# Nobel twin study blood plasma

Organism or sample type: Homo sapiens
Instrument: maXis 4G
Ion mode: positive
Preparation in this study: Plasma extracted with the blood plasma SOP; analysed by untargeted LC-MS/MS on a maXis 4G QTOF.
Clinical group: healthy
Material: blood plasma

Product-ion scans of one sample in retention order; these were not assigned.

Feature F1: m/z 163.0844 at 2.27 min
{"data": [[79.018, 9], [84.082, 12], [92.013, 8], [98.975, 8], [103.041, 9], [105.033, 10], [120.024, 11], [122.057, 5], [129.863, 7], [134.061, 6], [136.074, 7], [148.085, 8], [150.976, 6], [161.074, 8], [163.085, 100]]}

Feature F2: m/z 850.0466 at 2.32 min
{"data": [[216.952, 18], [227.924, 9], [287.106, 9], [309.080, 9], [335.047, 8], [364.038, 11], [485.001, 8], [487.025, 8], [576.573, 10], [620.534, 8], [662.953, 8], [670.454, 10], [676.960, 8], [725.024, 11], [751.109, 9], [808.001, 100], [809.003, 24], [810.008, 10]]}

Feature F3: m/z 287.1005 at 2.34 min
{"data": [[120.080, 3], [123.053, 7], [149.105, 3], [166.095, 3], [191.009, 4], [193.103, 3], [209.154, 3], [224.938, 3], [227.010, 3], [230.970, 4], [237.130, 5], [242.084, 3], [246.862, 4], [254.157, 6], [270.079, 3], [271.079, 10], [285.183, 5], [287.102, 100]]}

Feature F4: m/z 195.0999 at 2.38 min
{"data": [[92.067, 29], [105.035, 19], [115.008, 15], [119.019, 25], [135.042, 68], [137.098, 20], [142.007, 22], [149.959, 14], [154.074, 20], [154.124, 14], [166.108, 18], [169.134, 19], [170.993, 23], [174.056, 23], [177.004, 24], [177.107, 20], [179.084, 26], [195.100, 100]]}

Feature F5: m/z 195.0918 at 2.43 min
{"data": [[98.987, 6], [105.033, 4], [126.070, 4], [130.931, 3], [131.089, 3], [135.035, 2], [137.063, 6], [138.067, 23], [145.069, 5], [149.055, 4], [159.035, 8], [173.045, 5], [176.931, 4], [177.054, 2], [195.089, 100]]}

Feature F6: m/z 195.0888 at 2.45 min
{"data": [[110.073, 4], [113.982, 3], [118.000, 3], [118.067, 2], [128.103, 3], [135.045, 4], [135.114, 3], [136.072, 3], [138.067, 34], [152.033, 3], [154.115, 3], [158.080, 4], [168.010, 3], [169.135, 4], [174.984, 2], [179.099, 3], [181.049, 3], [195.089, 100]]}

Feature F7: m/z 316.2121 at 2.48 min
{"data": [[85.066, 6], [102.092, 11], [115.041, 10], [128.108, 6], [128.121, 6], [152.032, 6], [159.063, 29], [171.098, 15], [184.172, 7], [204.032, 7], [216.122, 51], [219.025, 8], [219.177, 6], [225.100, 6], [256.825, 6], [257.748, 6], [263.006, 8], [316.214, 100]]}

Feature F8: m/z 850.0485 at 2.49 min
{"data": [[193.994, 8], [212.913, 8], [227.923, 19], [232.987, 17], [236.965, 9], [239.986, 7], [299.931, 8], [340.934, 7], [421.001, 10], [454.988, 8], [480.053, 7], [490.057, 7], [589.031, 7], [675.972, 14], [786.010, 7], [808.000, 100], [809.010, 13], [850.043, 21]]}

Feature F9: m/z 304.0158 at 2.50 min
{"data": [[126.018, 33], [147.986, 52], [156.080, 67], [163.005, 72], [167.065, 44], [171.102, 67], [175.071, 59], [181.016, 100], [203.051, 38], [229.158, 40], [242.198, 34], [244.979, 99], [251.082, 46], [261.928, 59], [262.988, 36], [296.798, 39], [301.024, 67], [304.019, 38]]}

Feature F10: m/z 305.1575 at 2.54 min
{"data": [[81.033, 5], [107.086, 5], [113.062, 7], [127.122, 4], [132.012, 4], [132.103, 4], [147.981, 4], [165.991, 7], [183.034, 4], [211.082, 5], [217.039, 4], [226.971, 5], [232.041, 4], [246.076, 5], [260.068, 5], [262.993, 13], [288.091, 6], [305.159, 100]]}

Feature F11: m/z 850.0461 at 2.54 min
{"data": [[232.984, 14], [245.929, 7], [248.919, 13], [256.967, 7], [287.100, 6], [301.111, 6], [317.105, 7], [317.916, 6], [431.836, 7], [443.001, 8], [462.983, 6], [509.089, 10], [529.043, 6], [563.969, 7], [801.894, 7], [807.998, 100], [809.013, 14], [810.061, 6]]}

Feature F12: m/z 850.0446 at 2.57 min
{"data": [[175.991, 14], [212.915, 12], [232.988, 41], [233.985, 11], [257.132, 16], [259.085, 15], [287.107, 13], [341.018, 13], [410.985, 15], [431.031, 12], [451.944, 17], [472.900, 12], [675.978, 14], [767.412, 12], [808.004, 100], [809.004, 43], [845.149, 13], [850.037, 23]]}

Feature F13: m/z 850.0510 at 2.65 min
{"data": [[175.989, 10], [186.092, 8], [223.071, 9], [232.986, 36], [280.990, 10], [317.940, 8], [357.947, 8], [439.029, 12], [442.982, 11], [664.977, 7], [675.968, 15], [680.950, 8], [737.564, 7], [807.919, 11], [808.000, 100], [809.015, 25], [809.999, 7], [850.061, 12]]}

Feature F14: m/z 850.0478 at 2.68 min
{"data": [[215.980, 9], [227.921, 8], [232.988, 36], [234.984, 11], [245.937, 9], [248.916, 12], [299.930, 14], [319.927, 12], [419.684, 10], [454.153, 8], [563.021, 9], [563.952, 8], [570.986, 9], [665.994, 10], [675.982, 12], [808.003, 100], [809.012, 23], [850.045, 23]]}

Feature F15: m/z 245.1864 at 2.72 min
{"data": [[82.068, 8], [86.095, 100], [147.984, 9], [149.010, 8], [153.054, 9], [157.019, 7], [169.084, 8], [182.025, 8], [191.108, 7], [192.144, 7], [196.933, 8], [199.025, 8], [200.035, 7], [204.975, 8], [220.056, 7], [223.087, 8], [227.085, 12], [245.188, 66]]}

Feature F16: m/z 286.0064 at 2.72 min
{"data": [[83.087, 18], [86.098, 100], [132.108, 24], [150.975, 19], [163.006, 39], [165.022, 44], [181.021, 26], [184.005, 32], [195.071, 20], [199.029, 39], [201.126, 27], [221.153, 21], [226.960, 28], [244.978, 37], [247.132, 18], [280.947, 24], [281.000, 58], [281.985, 18]]}

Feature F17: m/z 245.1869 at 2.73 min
{"data": [[83.047, 6], [85.102, 6], [86.095, 100], [109.063, 8], [123.025, 7], [132.101, 16], [136.987, 7], [160.990, 8], [165.996, 13], [182.022, 6], [189.140, 8], [199.188, 11], [203.983, 6], [205.127, 9], [217.043, 6], [219.070, 6], [227.080, 7], [245.190, 56]]}

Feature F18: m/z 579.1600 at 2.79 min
{"data": [[146.127, 16], [181.022, 16], [195.100, 28], [204.040, 17], [205.093, 16], [242.852, 15], [301.075, 100], [302.086, 37], [303.045, 15], [335.047, 15], [346.939, 15], [364.927, 17], [384.067, 17], [435.481, 20], [484.814, 16], [500.075, 14], [530.310, 14], [538.064, 15]]}

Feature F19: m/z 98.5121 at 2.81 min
{"data": [[77.998, 16], [87.004, 73], [88.006, 11], [96.009, 100]]}

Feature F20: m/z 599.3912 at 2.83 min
{"data": [[159.062, 28], [184.166, 41], [213.095, 13], [216.119, 15], [233.077, 15], [272.993, 15], [280.939, 15], [298.201, 32], [317.055, 13], [322.845, 13], [385.271, 29], [399.137, 15], [440.952, 19], [451.164, 13], [470.930, 15], [499.308, 19], [515.992, 18], [599.399, 100]]}

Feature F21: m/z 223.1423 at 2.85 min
{"data": [[99.041, 10], [106.030, 6], [110.975, 7], [121.029, 9], [124.042, 12], [132.976, 13], [149.026, 6], [159.957, 12], [160.924, 10], [176.050, 13], [178.109, 11], [181.090, 9], [182.979, 8], [198.997, 11], [204.141, 7], [208.060, 11], [216.999, 9], [223.140, 100]]}

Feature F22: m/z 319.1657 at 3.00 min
{"data": [[85.029, 12], [130.063, 39], [131.048, 22], [157.890, 13], [176.070, 12], [182.994, 14], [214.083, 11], [215.063, 12], [221.112, 12], [251.032, 13], [260.098, 16], [261.138, 11], [274.086, 15], [283.036, 11], [284.130, 15], [287.236, 13], [288.855, 11], [319.167, 100]]}

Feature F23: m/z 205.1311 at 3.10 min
{"data": [[99.122, 47], [118.941, 53], [120.079, 47], [121.029, 64], [130.064, 97], [143.070, 72], [145.080, 56], [146.067, 63], [158.115, 50], [160.075, 100], [160.979, 59], [163.107, 77], [177.020, 58], [181.091, 77], [184.991, 50], [187.093, 75], [188.076, 47], [197.041, 50]]}

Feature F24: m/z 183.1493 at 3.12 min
{"data": [[85.064, 12], [89.938, 11], [90.950, 9], [115.977, 11], [123.041, 12], [139.966, 9], [141.939, 9], [141.958, 24], [143.004, 19], [144.040, 10], [148.047, 8], [156.141, 100], [157.131, 16], [159.969, 18], [165.101, 8], [168.105, 8], [169.014, 13], [183.147, 60]]}

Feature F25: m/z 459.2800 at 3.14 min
{"data": [[89.060, 91], [118.062, 13], [133.087, 100], [164.927, 13], [171.108, 15], [177.113, 39], [193.098, 12], [194.994, 13], [211.081, 16], [227.113, 16], [263.031, 12], [297.064, 11], [313.201, 17], [327.194, 13], [366.953, 13], [380.166, 18], [457.301, 18], [459.283, 62]]}

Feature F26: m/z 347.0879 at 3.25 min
{"data": [[166.065, 9], [194.060, 16], [195.060, 5], [202.117, 6], [212.068, 7], [222.054, 100], [223.056, 12], [224.063, 5], [225.062, 4], [227.058, 9], [251.058, 96], [252.061, 20], [267.045, 5], [268.060, 5], [297.059, 6], [315.061, 11], [329.079, 9], [347.090, 86]]}

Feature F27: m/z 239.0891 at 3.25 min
{"data": [[85.063, 8], [97.991, 7], [128.055, 12], [132.905, 8], [153.092, 7], [153.931, 6], [162.972, 7], [164.070, 11], [164.992, 8], [173.994, 6], [179.024, 7], [192.105, 9], [194.078, 9], [196.128, 7], [209.149, 6], [222.976, 10], [230.109, 11], [239.089, 100]]}

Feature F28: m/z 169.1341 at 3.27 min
{"data": [[81.059, 8], [82.038, 11], [109.067, 18], [123.088, 7], [127.034, 12], [127.052, 10], [129.027, 8], [129.039, 8], [141.983, 8], [142.124, 100], [144.131, 6], [147.048, 13], [149.021, 7], [150.938, 7], [152.932, 6], [152.953, 7], [167.069, 6], [169.133, 57]]}

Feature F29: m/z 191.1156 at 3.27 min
{"data": [[108.082, 41], [110.066, 43], [115.052, 37], [117.057, 51], [124.049, 40], [126.022, 31], [127.037, 49], [128.988, 52], [132.044, 37], [135.041, 55], [150.093, 100], [158.033, 56], [159.076, 64], [167.032, 39], [191.115, 95]]}

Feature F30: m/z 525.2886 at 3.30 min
{"data": [[143.092, 9], [149.060, 7], [207.114, 8], [218.122, 7], [219.913, 7], [229.094, 6], [234.075, 7], [236.041, 8], [250.079, 6], [261.057, 6], [323.113, 9], [344.969, 7], [388.155, 6], [393.102, 9], [437.928, 7], [454.097, 7], [476.760, 9], [525.292, 100]]}

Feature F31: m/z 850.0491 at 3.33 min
{"data": [[129.104, 15], [166.027, 12], [175.992, 15], [220.887, 12], [245.937, 17], [246.924, 21], [405.081, 10], [502.719, 10], [509.158, 11], [563.993, 11], [583.974, 10], [648.289, 17], [704.975, 12], [735.950, 13], [804.209, 12], [808.001, 100], [809.001, 32], [836.096, 13]]}

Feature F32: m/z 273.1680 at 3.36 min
{"data": [[84.080, 8], [101.060, 10], [102.136, 11], [109.101, 7], [113.105, 8], [120.077, 9], [145.085, 8], [168.864, 8], [177.014, 10], [177.084, 8], [184.968, 9], [195.102, 9], [215.149, 11], [227.065, 11], [229.952, 10], [232.002, 18], [239.131, 9], [273.170, 100]]}

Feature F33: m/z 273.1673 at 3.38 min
{"data": [[97.066, 8], [99.078, 6], [117.987, 5], [129.071, 5], [152.949, 5], [157.105, 6], [179.070, 20], [181.081, 6], [193.087, 21], [210.969, 5], [218.964, 6], [221.080, 7], [236.055, 7], [239.060, 9], [239.093, 68], [250.043, 5], [271.150, 9], [273.167, 100]]}

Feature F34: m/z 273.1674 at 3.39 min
{"data": [[89.060, 5], [124.082, 5], [132.009, 3], [147.082, 3], [154.020, 3], [172.081, 3], [176.068, 3], [179.074, 14], [191.139, 3], [193.087, 28], [206.997, 3], [221.079, 10], [239.093, 100], [240.094, 8], [249.063, 3], [254.064, 3], [271.158, 6], [273.167, 100]]}

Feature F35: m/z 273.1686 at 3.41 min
{"data": [[100.077, 3], [123.080, 5], [137.064, 3], [139.075, 4], [155.112, 4], [165.054, 5], [166.062, 5], [179.072, 39], [180.075, 6], [193.044, 4], [193.087, 44], [194.955, 4], [195.093, 6], [196.004, 5], [221.081, 11], [233.046, 5], [239.091, 100], [273.169, 71]]}

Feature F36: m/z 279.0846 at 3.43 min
{"data": [[113.135, 1], [129.069, 1], [129.104, 1], [159.090, 1], [193.118, 1], [202.085, 1], [202.111, 1], [209.047, 1], [217.084, 1], [225.081, 1], [229.045, 1], [247.109, 1], [255.007, 1], [261.076, 24], [262.081, 3], [263.240, 1], [269.083, 1], [279.086, 100]]}

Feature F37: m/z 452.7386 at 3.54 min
{"data": [[86.097, 30], [118.074, 18], [146.105, 13], [227.081, 12], [235.111, 12], [237.133, 13], [257.137, 12], [263.138, 100], [301.116, 15], [313.166, 14], [322.074, 16], [335.077, 17], [356.209, 26], [365.212, 14], [370.198, 33], [370.695, 12], [430.221, 14], [452.738, 32]]}

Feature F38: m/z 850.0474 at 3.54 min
{"data": [[220.036, 8], [227.085, 7], [264.925, 7], [320.919, 7], [353.149, 10], [443.149, 9], [453.091, 7], [494.679, 8], [510.192, 9], [543.978, 9], [650.132, 8], [668.717, 11], [668.797, 12], [678.909, 9], [758.339, 8], [808.000, 100], [809.009, 9], [850.036, 15]]}

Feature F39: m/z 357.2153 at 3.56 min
{"data": [[84.081, 6], [99.045, 11], [102.094, 5], [115.038, 8], [123.120, 14], [143.095, 36], [145.052, 7], [159.068, 13], [171.080, 8], [184.140, 7], [202.111, 19], [207.054, 6], [216.124, 49], [245.153, 10], [250.154, 100], [251.165, 11], [255.109, 6], [357.212, 83]]}

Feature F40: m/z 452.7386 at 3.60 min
{"data": [[138.098, 18], [143.108, 17], [150.089, 16], [155.142, 16], [243.104, 17], [247.006, 21], [247.235, 24], [263.139, 100], [264.145, 24], [265.018, 16], [290.940, 18], [312.660, 26], [350.180, 22], [361.189, 31], [370.205, 52], [397.068, 20], [408.919, 17], [444.232, 31]]}

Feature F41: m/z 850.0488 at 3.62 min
{"data": [[120.083, 11], [153.100, 13], [198.059, 10], [215.007, 13], [260.959, 10], [276.051, 13], [288.132, 14], [344.865, 10], [354.169, 11], [371.178, 15], [457.108, 10], [583.969, 16], [634.741, 11], [700.802, 10], [808.004, 100], [808.977, 13], [809.025, 27], [850.053, 18]]}

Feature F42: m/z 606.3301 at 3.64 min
{"data": [[110.072, 11], [130.063, 14], [132.078, 9], [159.091, 18], [225.163, 7], [242.198, 7], [245.188, 7], [297.166, 8], [305.052, 7], [361.693, 10], [407.255, 16], [432.234, 8], [440.712, 8], [484.745, 18], [531.781, 14], [532.282, 10], [597.830, 10], [606.331, 100]]}

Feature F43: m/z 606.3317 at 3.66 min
{"data": [[133.084, 23], [157.111, 21], [159.091, 26], [192.068, 27], [225.165, 31], [337.176, 20], [396.212, 24], [407.246, 23], [459.008, 20], [475.239, 21], [475.572, 20], [527.291, 34], [531.792, 21], [541.277, 38], [575.872, 26], [576.312, 19], [593.320, 27], [606.332, 100]]}

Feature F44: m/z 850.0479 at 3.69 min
{"data": [[164.958, 14], [227.072, 12], [257.950, 10], [287.131, 13], [364.952, 15], [388.980, 12], [435.118, 13], [436.959, 11], [582.990, 13], [586.817, 13], [642.945, 13], [655.972, 14], [661.164, 10], [675.992, 24], [699.372, 11], [746.965, 10], [807.995, 100], [809.003, 11]]}

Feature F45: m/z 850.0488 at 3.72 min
{"data": [[125.988, 14], [164.955, 11], [243.940, 13], [245.932, 14], [259.102, 12], [297.041, 10], [317.080, 11], [435.127, 27], [437.036, 13], [451.950, 14], [456.072, 12], [513.596, 11], [665.996, 11], [796.187, 12], [808.001, 100], [809.016, 29], [848.212, 12], [850.055, 22]]}

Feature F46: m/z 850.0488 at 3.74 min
{"data": [[84.044, 13], [130.107, 12], [161.190, 16], [178.996, 13], [228.909, 12], [232.002, 13], [232.919, 12], [248.919, 14], [317.942, 13], [350.180, 13], [451.951, 25], [641.127, 12], [725.157, 13], [762.427, 12], [808.002, 100], [809.021, 35], [810.017, 13], [850.046, 31]]}

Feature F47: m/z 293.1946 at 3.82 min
{"data": [[156.139, 60], [157.054, 24], [157.136, 16], [167.142, 14], [193.140, 15], [194.095, 24], [198.076, 16], [211.130, 31], [212.094, 75], [214.990, 15], [220.019, 14], [220.133, 74], [230.106, 100], [237.119, 14], [248.117, 67], [248.169, 16], [257.118, 25], [279.690, 77]]}

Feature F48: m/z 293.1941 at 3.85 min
{"data": [[139.044, 9], [156.139, 30], [157.053, 11], [175.062, 7], [189.080, 10], [193.124, 10], [194.085, 42], [202.126, 13], [211.128, 63], [212.096, 80], [220.134, 60], [221.100, 7], [230.107, 100], [231.107, 7], [248.116, 63], [257.120, 29], [275.133, 14], [280.190, 21]]}

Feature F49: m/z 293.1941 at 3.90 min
{"data": [[138.126, 7], [156.139, 38], [157.053, 7], [171.070, 7], [194.085, 25], [202.126, 10], [207.131, 7], [211.128, 92], [212.096, 46], [220.134, 100], [230.107, 68], [239.106, 7], [248.118, 44], [257.117, 14], [266.182, 7], [279.689, 49], [280.192, 16], [293.194, 18]]}

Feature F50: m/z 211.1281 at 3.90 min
{"data": [[97.989, 4], [105.035, 33], [116.968, 3], [144.103, 5], [146.049, 3], [148.930, 4], [149.059, 100], [150.062, 16], [151.108, 4], [155.069, 3], [156.140, 5], [166.127, 4], [176.058, 5], [193.077, 5], [193.121, 13], [194.078, 5], [202.130, 6], [211.130, 27]]}

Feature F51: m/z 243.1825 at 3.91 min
{"data": [[156.138, 54], [157.143, 6], [183.150, 100], [184.153, 13]]}

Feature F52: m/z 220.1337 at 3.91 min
{"data": [[84.083, 14], [131.048, 16], [139.008, 12], [139.049, 14], [157.053, 12], [171.069, 32], [175.111, 14], [184.113, 12], [193.775, 17], [194.089, 28], [195.083, 14], [202.126, 38], [207.105, 17], [210.993, 12], [211.128, 64], [212.094, 39], [218.064, 12], [220.131, 100]]}

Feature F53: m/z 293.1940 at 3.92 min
{"data": [[156.139, 34], [157.054, 9], [171.069, 7], [193.122, 9], [194.085, 26], [202.127, 9], [207.131, 6], [211.128, 100], [212.097, 49], [220.134, 97], [221.138, 8], [230.105, 83], [248.117, 50], [257.117, 15], [275.187, 7], [279.689, 54], [280.190, 21], [293.194, 10]]}

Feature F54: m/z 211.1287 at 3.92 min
{"data": [[105.033, 45], [140.040, 3], [149.059, 100], [149.095, 2], [150.065, 12], [152.042, 3], [153.065, 3], [156.140, 9], [161.044, 2], [185.048, 3], [190.098, 2], [193.096, 4], [193.122, 3], [193.768, 3], [194.088, 4], [198.105, 3], [207.130, 6], [211.128, 33]]}

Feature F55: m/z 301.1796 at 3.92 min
{"data": [[118.087, 100], [119.088, 14], [120.041, 9], [138.127, 27], [153.064, 12], [156.138, 44], [156.970, 11], [157.144, 15], [211.124, 14], [220.119, 9], [225.096, 15], [255.082, 12], [257.119, 9], [272.172, 9], [273.087, 9], [283.019, 10], [283.095, 12], [299.142, 38]]}

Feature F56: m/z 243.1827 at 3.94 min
{"data": [[156.139, 63], [157.142, 4], [183.150, 100], [184.151, 12]]}

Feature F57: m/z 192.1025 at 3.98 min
{"data": [[80.994, 13], [84.960, 12], [112.081, 13], [113.052, 16], [116.081, 12], [119.018, 14], [123.045, 18], [131.085, 44], [143.074, 46], [150.097, 11], [151.931, 14], [159.026, 12], [161.082, 11], [162.971, 14], [163.027, 19], [169.052, 12], [175.090, 11], [192.100, 100]]}

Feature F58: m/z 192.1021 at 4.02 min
{"data": [[110.027, 13], [114.953, 4], [119.038, 12], [119.075, 7], [121.093, 12], [132.001, 7], [135.047, 6], [148.068, 9], [149.943, 9], [159.083, 9], [160.049, 5], [161.088, 12], [162.034, 6], [163.120, 9], [172.972, 6], [176.101, 6], [182.102, 9], [192.100, 100]]}

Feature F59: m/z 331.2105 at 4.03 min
{"data": [[109.102, 5], [183.096, 4], [191.084, 6], [199.121, 4], [205.140, 4], [211.089, 4], [227.123, 10], [238.086, 5], [240.089, 7], [241.099, 8], [251.055, 5], [255.113, 46], [268.090, 7], [283.117, 5], [286.683, 5], [301.120, 37], [329.194, 10], [331.210, 100]]}

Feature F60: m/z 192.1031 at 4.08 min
{"data": [[79.020, 6], [89.040, 14], [99.002, 11], [109.067, 9], [127.003, 10], [128.059, 7], [131.047, 8], [141.094, 10], [143.068, 17], [150.094, 10], [159.077, 8], [167.022, 8], [167.966, 7], [172.952, 8], [174.987, 7], [180.055, 7], [183.019, 10], [192.102, 100]]}
